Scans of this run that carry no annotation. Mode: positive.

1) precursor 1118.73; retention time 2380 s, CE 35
416.40;51
614.12;21
663.69;80
682.47;51
761.40;100
1005.79;47
1073.93;17
1074.82;41
1090.77;20
1091.88;45

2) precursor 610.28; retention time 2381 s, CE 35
174.25;2
192.21;2
195.09;16
196.18;1
224.11;2
236.15;7
336.16;2
337.21;2
348.09;2
353.21;1
354.25;1
365.27;12
366.27;4
368.15;12
369.29;3
380.17;2
397.27;100
398.29;23
404.24;2
413.32;2
434.19;3
436.12;14
437.27;3
448.19;99
449.23;22
560.18;1
577.35;23
578.40;8
591.27;2
592.23;4

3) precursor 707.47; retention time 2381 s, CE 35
263.16;1
313.36;1
317.55;1
357.42;1
371.52;1
413.29;2
446.92;1
469.55;2
471.54;1
485.39;2
503.46;1
513.33;1
517.49;2
521.63;4
525.50;1
539.59;2
559.66;4
573.45;1
577.46;4
595.55;100
609.33;4
613.46;8
624.83;1
675.45;5
689.48;5

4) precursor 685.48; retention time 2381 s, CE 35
243.17;3
261.41;3
267.32;10
272.99;7
317.36;16
322.34;3
331.25;5
341.02;2
349.23;2
356.11;10
403.38;11
405.17;9
410.60;22
415.30;6
423.29;10
425.61;4
429.06;7
443.32;6
455.79;3
471.01;11
473.49;6
475.62;6
499.14;5
503.03;3
523.43;20
555.34;13
573.49;100
585.42;7
587.53;14
605.68;7
623.21;6
627.28;8
646.84;7
654.70;7
667.66;34
669.59;7

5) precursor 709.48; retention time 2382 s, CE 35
561.45;1
579.50;1
596.97;13
597.62;100
611.26;2
691.34;2

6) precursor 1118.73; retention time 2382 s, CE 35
477.18;43
666.16;100
893.29;23
920.72;44
1060.10;51
1061.45;69
1090.08;46

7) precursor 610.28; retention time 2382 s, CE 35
174.20;3
192.11;2
195.09;14
196.20;2
224.17;2
236.16;8
237.17;2
242.31;2
322.24;1
336.17;2
337.36;1
348.20;2
365.23;10
366.20;6
368.14;12
369.33;3
380.36;2
397.23;94
398.26;30
404.32;1
413.25;1
434.22;3
436.15;16
437.32;3
448.27;100
449.35;25
577.30;22
578.29;10
580.24;1
591.28;2
592.37;3

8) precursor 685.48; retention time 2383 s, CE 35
239.72;25
243.10;6
291.47;21
315.15;23
317.27;25
333.33;13
335.14;22
337.24;31
348.98;29
355.00;27
365.50;27
366.42;21
375.43;29
376.19;15
391.22;9
415.26;17
423.48;35
470.99;9
473.41;10
485.45;41
503.70;19
542.48;9
573.39;95
587.51;100
591.19;40
605.15;7
609.31;44
626.45;6
649.25;13
653.37;53
667.48;38

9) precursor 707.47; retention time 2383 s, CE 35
285.40;1
301.22;1
317.37;1
405.53;1
479.41;2
497.46;1
521.62;2
539.55;2
559.59;2
573.55;2
577.55;2
595.47;100
609.37;3
613.53;5
665.47;1
675.36;1
689.41;5

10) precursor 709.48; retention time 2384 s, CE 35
317.19;2
561.53;2
579.46;2
596.93;38
597.63;100
611.44;3
614.66;1
690.35;1
691.30;2

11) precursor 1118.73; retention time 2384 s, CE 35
827.51;100
1038.08;59
1062.28;63
1091.80;50

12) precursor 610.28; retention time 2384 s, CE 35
174.16;2
192.17;1
195.13;14
196.25;1
224.28;2
236.21;9
237.16;1
242.09;1
336.19;1
337.34;2
348.31;2
365.27;12
366.31;5
368.19;10
369.25;2
380.31;2
397.22;100
398.24;23
404.27;2
413.34;2
434.21;3
436.18;14
437.20;3
448.19;98
449.22;24
560.28;1
577.27;24
578.35;8
591.35;3
592.28;4

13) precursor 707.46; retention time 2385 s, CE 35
267.33;1
293.40;3
301.41;2
303.21;2
425.33;1
447.13;2
453.37;1
457.37;1
513.46;1
519.63;1
521.45;2
525.59;1
539.45;3
553.56;1
573.43;3
577.46;3
595.46;100
609.48;3
613.58;10
675.40;3
689.66;2

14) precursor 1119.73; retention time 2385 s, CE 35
393.90;67
524.34;44
655.35;68
775.83;25
796.15;24
878.06;100
901.69;32
988.47;47
1022.66;38
1073.57;55
1078.60;64
1091.57;62

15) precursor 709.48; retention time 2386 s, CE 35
317.28;2
523.42;1
579.44;4
596.82;14
597.46;100
611.28;2
691.36;3

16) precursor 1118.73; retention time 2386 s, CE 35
666.77;73
795.85;63
819.62;100
834.75;55
1074.57;48
1091.66;42
1100.77;14
1101.40;40

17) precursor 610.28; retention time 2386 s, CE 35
174.21;3
192.22;1
195.07;15
196.09;1
224.12;4
236.28;6
334.18;1
336.23;2
337.30;1
348.30;2
353.12;1
354.15;1
365.19;13
366.16;3
368.15;12
369.19;3
380.22;2
381.14;1
397.23;98
398.26;30
404.23;2
413.28;2
434.24;2
436.13;13
437.27;4
448.20;100
449.21;27
560.16;1
577.22;25
578.25;11
591.32;3
592.36;2

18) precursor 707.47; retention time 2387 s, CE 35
241.14;2
317.25;2
345.18;1
389.50;2
429.34;1
457.58;1
469.24;2
503.69;2
521.51;3
559.47;2
573.34;1
577.75;1
594.35;2
595.52;100
608.82;1
609.48;1
613.56;6
675.54;1
689.41;2

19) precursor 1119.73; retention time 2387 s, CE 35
421.37;55
524.43;50
763.61;11
813.36;63
909.80;38
930.36;44
935.45;16
988.79;48
1008.73;100
1091.77;25
1101.74;27

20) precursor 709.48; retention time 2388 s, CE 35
317.29;1
523.44;2
541.55;1
561.44;1
579.47;1
596.98;32
597.63;100
611.53;1
614.52;2
690.59;1
691.41;4

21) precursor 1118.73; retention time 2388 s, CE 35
685.12;43
695.55;40
833.91;27
834.54;56
910.78;29
1007.46;17
1075.79;32
1079.64;100
1091.82;76

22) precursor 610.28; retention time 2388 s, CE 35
174.16;3
192.17;1
195.13;14
196.23;1
224.24;2
236.18;8
336.34;2
337.22;1
348.26;2
365.22;11
366.23;5
368.17;10
369.29;2
380.09;2
397.27;100
398.24;25
404.31;1
413.35;1
434.23;2
436.14;14
437.28;3
448.27;99
449.27;21
560.23;1
577.31;22
578.38;7
591.25;1
592.29;3
593.28;1

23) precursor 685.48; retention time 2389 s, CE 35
279.25;49
282.11;20
313.27;32
317.05;22
333.62;12
341.24;13
346.03;8
349.32;7
375.08;15
405.15;52
432.79;16
451.51;38
459.31;32
471.31;34
483.49;9
485.39;48
518.35;21
541.42;27
573.54;100
575.51;13
587.68;96
595.56;10
598.59;47
606.22;15
627.62;14
638.96;17
667.59;18

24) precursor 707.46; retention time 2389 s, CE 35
213.34;1
253.26;1
305.23;1
341.26;1
411.45;2
447.14;1
473.38;1
485.44;1
521.56;4
525.44;1
539.49;2
559.52;2
573.64;2
577.50;5
595.55;100
609.44;6
613.09;1
613.77;7
674.70;1
675.51;1
689.56;3

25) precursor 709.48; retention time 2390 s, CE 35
317.29;2
561.60;2
579.57;2
595.40;1
596.59;12
597.46;100
611.49;1
691.30;2

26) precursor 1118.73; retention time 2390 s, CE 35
599.39;18
644.75;40
649.41;74
801.70;21
910.72;54
964.50;100

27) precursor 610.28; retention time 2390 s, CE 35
174.16;3
192.23;2
195.09;14
196.10;2
224.24;2
236.14;7
237.21;1
242.19;1
333.16;1
336.23;2
337.25;1
348.15;2
365.29;13
366.30;5
368.17;11
369.29;2
380.25;1
397.24;93
398.26;26
404.22;1
413.34;2
434.18;3
435.47;1
436.16;13
437.22;3
448.23;100
449.26;24
560.20;1
577.27;20
578.27;8
591.16;2
592.13;3

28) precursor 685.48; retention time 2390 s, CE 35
219.14;17
224.16;18
238.91;14
254.31;8
255.06;24
317.21;31
335.33;7
349.33;20
360.24;51
360.94;20
367.16;10
369.12;18
373.04;27
405.13;43
414.80;13
421.27;25
425.15;13
440.87;14
473.04;25
486.40;11
517.62;10
518.32;10
529.17;6
573.43;59
587.34;59
599.64;36
611.21;8
636.83;5
639.22;15
648.88;29
654.08;23
657.37;14
658.52;8
667.33;100

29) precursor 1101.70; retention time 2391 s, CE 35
309.17;1
339.17;7
357.24;1
372.33;1
391.22;2
422.29;1
485.32;20
486.29;8
504.27;4
514.22;4
535.19;1
535.99;1
536.67;1
598.25;2
607.33;9
619.32;2
632.30;4
637.21;2
647.25;35
665.21;100
712.33;2
730.29;2
745.40;5
778.29;2
859.38;1
873.30;2
875.23;2
891.46;8
892.43;7
922.49;1
970.44;6
988.42;4
998.37;1
1043.32;17
1073.57;4
1083.58;32

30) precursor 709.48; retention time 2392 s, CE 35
299.39;1
317.40;2
453.30;1
579.60;3
595.67;2
596.73;18
597.58;100
611.52;1
691.54;3

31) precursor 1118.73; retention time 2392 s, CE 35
629.52;87
642.31;38
681.26;65
763.43;61
768.82;62
778.16;66
817.24;54
858.44;51
956.51;54
1090.18;55
1100.40;100

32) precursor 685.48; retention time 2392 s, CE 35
221.26;10
223.12;5
261.60;6
279.33;10
281.33;17
302.41;5
317.28;18
319.19;25
332.95;7
345.12;8
349.25;8
369.68;10
381.03;23
405.13;48
415.04;12
415.74;15
422.98;69
471.20;35
473.37;9
479.15;9
503.20;36
555.42;31
573.28;100
575.54;22
587.28;18
605.32;44
621.25;9
623.59;14
641.35;18
642.88;14
650.22;39
667.41;6

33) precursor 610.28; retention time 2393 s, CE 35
174.19;2
192.15;2
195.11;15
196.19;1
224.27;3
236.18;7
336.20;1
337.26;1
348.29;2
353.06;1
365.25;12
366.28;4
368.23;10
369.25;3
380.27;2
397.27;99
398.39;26
404.25;2
413.24;2
434.12;3
436.07;13
437.27;3
448.20;100
449.25;25
560.31;1
577.25;23
578.34;9
591.25;3
592.32;3

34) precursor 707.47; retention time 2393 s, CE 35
317.24;3
411.45;1
453.55;1
501.36;1
503.42;1
521.37;5
539.49;2
559.56;3
577.53;3
594.97;6
595.57;100
609.19;1
613.43;7
675.29;1
689.26;5

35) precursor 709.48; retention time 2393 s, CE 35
317.24;2
541.55;1
579.58;2
595.63;1
596.71;9
597.46;100
611.31;2
691.42;3

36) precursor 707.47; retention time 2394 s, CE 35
421.29;1
451.40;1
521.52;2
539.64;2
573.28;2
577.24;1
595.50;100
599.38;1
609.57;2
613.42;5
614.06;1
671.55;2
689.32;2

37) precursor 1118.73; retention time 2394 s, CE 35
367.13;27
725.31;75
797.29;45
858.37;42
912.74;100
938.33;39

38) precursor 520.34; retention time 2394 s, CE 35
184.18;32
502.36;100

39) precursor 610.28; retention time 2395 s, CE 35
174.14;3
192.11;2
195.11;15
196.09;1
224.27;3
236.22;7
333.38;1
336.26;2
348.28;2
365.28;12
366.21;4
368.20;10
369.18;3
380.28;1
397.26;100
398.30;25
404.30;1
413.29;2
434.24;2
436.13;15
437.19;3
448.23;97
449.22;25
560.34;2
577.28;23
578.30;12
591.22;2
592.19;4

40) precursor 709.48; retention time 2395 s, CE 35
487.46;1
523.38;2
561.53;1
595.87;1
597.46;100
611.38;1
691.03;2
